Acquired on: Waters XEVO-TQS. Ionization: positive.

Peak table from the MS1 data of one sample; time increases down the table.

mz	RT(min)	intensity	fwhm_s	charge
346.216	7.32	5.0e6	9	-
163.481	7.32	4.2e6	7	-
59.281	7.34	1.1e7	147	-
218.974	7.34	6.0e6	23	-
356.008	7.34	4.8e6	9	-
173.082	7.35	8.5e6	68	-
346.088	7.35	5.4e6	21	-
163.545	7.35	4.6e6	23	-
183.771	7.37	4.5e6	22	-
242.847	7.37	4.1e6	6	-
218.846	7.39	7.0e6	17	-
161.945	7.39	4.8e6	8	-
111.125	7.40	8.4e6	10	-
111.189	7.40	7.2e6	7	-
110.805	7.40	6.4e6	17	-
279.074	7.40	6.3e6	91	-
110.613	7.40	5.6e6	17	-
173.338	7.42	6.4e6	76	-
278.754	7.42	6.3e6	80	-
218.717	7.42	5.5e6	10	-
150.040	7.44	5.5e6	7	-
227.358	7.44	5.0e6	14	-
56.080	7.44	4.0e6	8	-
144.536	7.45	7.2e6	95	-
161.689	7.45	5.7e6	9	-
388.587	7.45	5.3e6	11	-
278.882	7.47	6.9e6	69	-
243.167	7.47	5.2e6	7	-
128.342	7.47	5.1e6	14	-
192.731	7.52	6.7e6	26	-
344.232	7.52	3.8e6	11	-
161.817	7.54	6.1e6	11	-
163.801	7.54	5.9e6	27	-
166.937	7.54	4.1e6	10	-
278.690	7.55	6.4e6	132	-
284.579	7.55	6.2e6	20	-
110.677	7.55	6.1e6	10	-
330.598	7.55	6.0e6	14	-
110.869	7.55	5.9e6	9	-
193.179	7.55	5.3e6	19	-
361.257	7.55	4.5e6	8	-
163.609	7.55	4.2e6	11	-
173.146	7.57	8.6e6	80	-
348.520	7.57	5.8e6	25	-
188.955	7.57	5.7e6	9	-
279.202	7.57	5.4e6	21	-
173.210	7.59	7.9e6	84	-
156.569	7.59	6.9e6	29	-
59.409	7.59	5.5e6	12	-
121.302	7.59	5.4e6	23	-
162.521	7.59	4.8e6	6	-
55.760	7.59	4.2e6	12	-
279.138	7.60	5.9e6	102	-
228.958	7.60	5.4e6	6	-
242.655	7.62	7.0e6	44	-
192.475	7.62	6.6e6	18	-
219.294	7.62	5.1e6	8	-
359.273	7.64	5.4e6	6	-
343.911	7.65	6.3e6	8	-
96.212	7.65	4.8e6	5	-
172.826	7.67	8.0e6	87	-
172.698	7.67	6.2e6	27	-
184.027	7.67	5.0e6	5	-
218.654	7.67	4.8e6	6	-
164.057	7.69	6.9e6	53	-
162.969	7.69	5.6e6	11	-
242.783	7.70	7.8e6	18	-
144.600	7.70	7.7e6	93	-
278.818	7.70	6.6e6	117	-
192.859	7.70	6.0e6	32	-
344.040	7.70	5.6e6	9	-
463.857	7.72	8.1e6	8	-
463.601	7.72	7.9e6	16	-
343.719	7.72	5.9e6	18	-
229.150	7.72	5.5e6	10	-
463.665	7.74	7.6e6	6	-
343.656	7.74	5.2e6	12	-
464.049	7.75	7.4e6	13	-
144.472	7.75	7.1e6	80	-
164.377	7.77	9.0e6	60	-
243.231	7.77	6.1e6	8	-
219.102	7.77	6.0e6	17	-
128.214	7.79	7.0e6	6	-
156.505	7.80	5.4e6	12	-
127.574	7.80	5.3e6	11	-
192.475	7.80	5.2e6	6	-
355.624	7.80	4.7e6	11	-
218.910	7.82	6.9e6	28	-
172.762	7.82	6.5e6	85	-
149.912	7.84	9.6e6	43	-
218.974	7.84	6.6e6	24	-
172.954	7.85	7.8e6	96	-
173.018	7.87	7.7e6	78	-
162.777	7.87	6.0e6	18	-
278.626	7.87	5.7e6	13	-
226.846	7.89	1.1e7	51	-
225.502	7.89	1.1e7	7	-
226.718	7.89	9.3e6	54	-
243.616	7.89	8.0e6	5	-
244.000	7.89	7.5e6	4	-
244.192	7.89	6.9e6	5	-
219.038	7.89	6.6e6	69	-
243.936	7.90	7.5e6	6	-
110.997	7.90	7.5e6	8	-
356.328	7.90	6.6e6	29	-
162.841	7.90	6.0e6	7	-
110.869	7.90	5.5e6	5	-
356.008	7.92	9.1e6	42	-
226.590	7.92	8.6e6	17	-
226.462	7.92	8.3e6	5	-
226.526	7.92	7.7e6	8	-
149.848	7.92	7.4e6	51	-
359.593	7.92	7.3e6	6	-
243.872	7.92	6.8e6	6	-
343.911	7.92	5.6e6	8	-
313.957	7.94	8.4e6	28	-
58.449	7.94	7.6e6	70	-
314.213	7.94	6.9e6	16	-
172.634	7.94	6.2e6	44	-
240.031	7.95	7.4e6	9	-
243.551	7.95	7.3e6	10	-
389.227	7.95	6.8e6	8	-
286.051	7.95	6.5e6	5	-
229.278	7.95	5.6e6	6	-
226.910	7.97	1.1e7	46	-
150.040	7.97	8.4e6	36	-
96.084	7.97	8.1e6	7	-
95.764	7.97	7.7e6	13	-
218.782	7.97	7.3e6	28	-
239.839	7.97	6.8e6	6	-
128.086	7.97	6.6e6	19	-
239.967	7.97	6.5e6	10	-
239.903	7.97	6.3e6	13	-
285.923	7.97	6.1e6	11	-
313.829	7.99	9.8e6	22	-
148.312	7.99	9.1e6	25	-
150.104	7.99	8.8e6	40	-
229.150	7.99	7.5e6	9	-
227.166	8.00	1.1e7	41	-
90.451	8.00	1.1e7	25	-
227.294	8.00	8.6e6	61	-
313.765	8.00	8.0e6	22	-
172.890	8.00	7.8e6	95	-
243.423	8.00	7.0e6	10	-
149.656	8.02	8.4e6	45	-
121.302	8.02	7.2e6	17	-
227.358	8.02	5.9e6	9	-
145.112	8.04	8.0e6	63	-
356.137	8.04	7.9e6	58	-
219.230	8.04	5.7e6	13	-
91.283	8.05	1.1e7	26	-
312.421	8.05	9.1e6	14	-
144.920	8.05	8.3e6	111	-
149.976	8.05	8.0e6	36	-
150.168	8.05	8.0e6	39	-
145.176	8.05	6.3e6	97	-
355.816	8.07	8.7e6	54	-
744.392	8.07	7.5e6	7	-
313.509	8.07	6.3e6	7	-
313.381	8.09	1.1e7	24	-
313.701	8.09	8.6e6	24	-
149.592	8.09	8.5e6	37	-
149.528	8.09	7.5e6	35	-
313.445	8.09	6.7e6	14	-
314.213	8.10	9.3e6	6	-
389.163	8.10	9.2e6	9	-
149.784	8.10	8.1e6	27	-
162.969	8.12	8.3e6	18	-
149.400	8.12	8.2e6	23	-
144.664	8.12	8.1e6	97	-
744.264	8.12	8.1e6	13	-
744.328	8.12	7.8e6	14	-
744.072	8.14	1.1e7	15	-
314.149	8.14	8.8e6	35	-
226.590	8.14	7.8e6	7	-
229.022	8.15	8.1e6	11	-
743.880	8.15	7.9e6	11	-
743.752	8.15	7.6e6	6	-
743.816	8.17	9.1e6	13	-
744.200	8.17	7.8e6	16	-
229.086	8.17	7.7e6	11	-
228.958	8.17	7.4e6	13	-
744.008	8.19	9.8e6	14	-
744.136	8.19	8.8e6	12	-
392.171	8.19	8.3e6	15	-
743.944	8.19	8.3e6	13	-
314.085	8.20	8.1e6	38	-
95.956	8.20	6.9e6	11	-
120.534	8.22	1.2e7	73	-
462.577	8.22	1.1e7	25	-
121.750	8.22	8.4e6	4	-
313.893	8.22	8.1e6	35	-
144.984	8.25	9.1e6	98	-
389.291	8.27	8.7e6	11	-
139.159	8.27	8.3e6	7	-
286.179	8.27	6.4e6	7	-
463.729	8.29	1.0e7	15	-
463.921	8.30	9.3e6	7	-
464.241	8.32	8.8e6	7	-
144.728	8.32	8.0e6	94	-
344.360	8.32	7.1e6	10	-
313.829	8.32	6.9e6	6	-
463.665	8.34	9.8e6	14	-
463.985	8.34	9.8e6	7	-
137.367	8.34	8.1e6	11	-
128.086	8.34	7.9e6	7	-
464.177	8.35	1.0e7	14	-
464.305	8.35	9.3e6	7	-
464.049	8.37	1.0e7	8	-
463.857	8.37	9.3e6	7	-
279.074	8.40	1.1e7	27	-
463.601	8.40	1.1e7	14	-
383.467	8.42	1.1e7	10	-
271.010	8.42	9.9e6	11	-
270.946	8.42	8.5e6	7	-
356.328	8.44	1.2e7	26	-
228.894	8.44	9.7e6	25	-
286.307	8.45	1.0e7	18	-
145.048	8.45	9.8e6	85	-
313.957	8.45	8.9e6	5	-
127.958	8.45	8.6e6	10	-
289.443	8.45	8.6e6	5	-
279.010	8.47	1.2e7	44	-
279.138	8.47	1.2e7	25	-
289.315	8.47	1.2e7	20	-
355.753	8.47	1.2e7	45	-
58.513	8.47	1.1e7	94	-
278.882	8.47	1.1e7	37	-
278.754	8.47	9.9e6	29	-
227.102	8.47	9.7e6	64	-
286.371	8.47	9.5e6	5	-
165.209	8.49	1.2e7	272	-
356.265	8.49	1.1e7	48	-
361.513	8.49	9.8e6	19	-
226.846	8.49	9.5e6	13	-
279.266	8.49	8.9e6	7	-
289.379	8.50	1.1e7	18	-
278.818	8.50	1.0e7	27	-
278.626	8.50	9.5e6	25	-
314.085	8.50	8.8e6	10	-
391.915	8.50	8.4e6	11	-
278.690	8.52	1.0e7	24	-
227.038	8.52	9.6e6	12	-
229.022	8.52	9.0e6	14	-
279.202	8.57	1.0e7	16	-
355.624	8.59	1.1e7	27	-
164.441	8.61	1.0e7	10	-
399.468	8.64	1.2e7	15	-
464.241	8.64	1.2e7	27	-
361.449	8.64	1.0e7	35	-
399.404	8.66	1.2e7	11	-
401.452	8.66	1.2e7	31	-
350.184	8.67	9.3e6	9	-
464.049	8.69	1.2e7	12	-
128.150	8.69	1.1e7	14	-
788.299	8.71	1.2e7	7	-
426.670	8.71	9.6e6	9	-
106.837	8.72	1.2e7	7	-
106.965	8.72	1.2e7	5	-
149.272	8.72	1.2e7	9	-
60.177	8.72	1.1e7	15	-
788.363	8.72	1.1e7	7	-
59.281	8.72	9.5e6	9	-
120.406	8.72	9.3e6	6	-
348.072	8.72	8.7e6	10	-
362.857	8.74	1.0e7	10	-
228.766	8.74	9.9e6	9	-
127.894	8.74	9.7e6	15	-
106.773	8.74	9.6e6	8	-
59.665	8.76	1.1e7	15	-
427.310	8.76	8.9e6	14	-
128.022	8.77	9.5e6	11	-
120.534	8.77	8.5e6	9	-
286.563	8.79	9.8e6	9	-
269.282	8.81	1.2e7	6	-
362.601	8.81	1.0e7	15	-
287.139	8.81	1.0e7	13	-
269.218	8.81	9.8e6	9	-
127.894	8.81	9.7e6	15	-
286.371	8.82	1.2e7	21	-
463.857	8.82	1.1e7	15	-
173.274	8.82	1.1e7	81	-
269.090	8.82	1.1e7	10	-
172.634	8.82	1.0e7	8	-
268.833	8.84	1.1e7	6	-
268.898	8.86	1.2e7	9	-
172.762	8.86	1.1e7	29	-
218.910	8.86	1.0e7	9	-
287.267	8.86	9.9e6	7	-
268.706	8.86	9.6e6	5	-
286.435	8.87	1.1e7	17	-
286.819	8.87	1.0e7	16	-
287.011	8.89	1.1e7	18	-
286.691	8.91	1.1e7	15	-
362.729	8.91	1.1e7	17	-
313.829	8.91	1.0e7	5	-
229.342	8.91	9.8e6	6	-
219.166	8.91	8.8e6	9	-
362.665	8.92	1.2e7	14	-
567.802	8.92	1.2e7	6	-
287.075	8.92	1.0e7	16	-
313.765	8.92	1.0e7	14	-
567.865	8.94	1.2e7	5	-
568.057	8.94	1.2e7	6	-
314.405	8.94	1.1e7	12	-
356.265	8.97	1.1e7	11	-
463.985	8.99	1.2e7	7	-
407.661	9.01	1.3e7	6	-
350.120	9.01	1.2e7	20	-
348.456	9.02	1.2e7	44	-
349.992	9.02	1.2e7	28	-
392.363	9.02	1.2e7	25	-
356.201	9.04	1.2e7	9	-
229.278	9.04	1.1e7	24	-
356.073	9.07	1.1e7	9	-
356.008	9.09	1.2e7	15	-
243.487	9.11	1.1e7	24	-
165.145	9.14	1.2e7	16	-
392.427	9.14	1.2e7	18	-
401.708	9.14	1.1e7	11	-
314.405	9.16	1.1e7	5	-
611.773	9.22	1.2e7	4	-
173.338	9.24	1.2e7	7	-
172.890	9.24	1.2e7	10	-
60.049	9.24	1.1e7	5	-
228.894	9.27	1.2e7	17	-
286.947	9.27	1.2e7	7	-
121.238	9.27	1.1e7	22	-
229.214	9.29	1.2e7	12	-
389.419	9.29	1.2e7	13	-
314.213	9.31	1.2e7	6	-
287.139	9.34	9.7e6	12	-
285.987	9.36	1.1e7	9	-
464.113	9.37	1.2e7	6	-
164.569	9.37	1.0e7	5	-
407.661	9.41	1.2e7	7	-
392.363	9.42	1.1e7	12	-
391.723	9.42	1.1e7	8	-
120.406	9.51	9.3e6	6	-
128.022	9.54	9.1e6	6	-
127.894	9.56	1.1e7	11	-
464.241	9.56	1.1e7	10	-
463.985	9.56	1.0e7	8	-
655.745	9.56	1.0e7	5	-
127.958	9.59	1.0e7	5	-
656.257	9.59	1.0e7	6	-
362.409	9.59	9.6e6	7	-
656.065	9.61	1.2e7	7	-
656.000	9.61	1.1e7	12	-
655.808	9.62	1.1e7	9	-
656.193	9.62	1.1e7	9	-
278.562	9.62	9.1e6	7	-
388.971	9.62	9.1e6	8	-
331.367	9.64	1.2e7	8	-
278.946	9.64	8.8e6	17	-
349.480	9.66	8.0e6	8	-
98.964	9.67	1.1e7	5	-
149.336	9.67	1.0e7	21	-
326.310	9.67	9.4e6	7	-
228.894	9.67	8.8e6	12	-
279.074	9.69	1.2e7	14	-
98.644	9.69	1.1e7	7	-
98.900	9.69	1.1e7	7	-
98.516	9.69	8.9e6	5	-
98.580	9.71	1.2e7	6	-
326.438	9.71	1.2e7	10	-
99.028	9.71	1.2e7	8	-
329.126	9.71	1.2e7	8	-
99.092	9.71	1.2e7	7	-
279.138	9.71	9.7e6	10	-
327.206	9.71	9.1e6	11	-
278.690	9.74	8.9e6	14	-
127.958	9.77	1.0e7	5	-
344.232	9.77	7.3e6	6	-
343.719	9.79	9.2e6	11	-
228.062	9.79	7.7e6	10	-
96.084	9.79	6.9e6	5	-
448.944	9.82	8.1e6	8	-
279.202	9.82	6.7e6	5	-
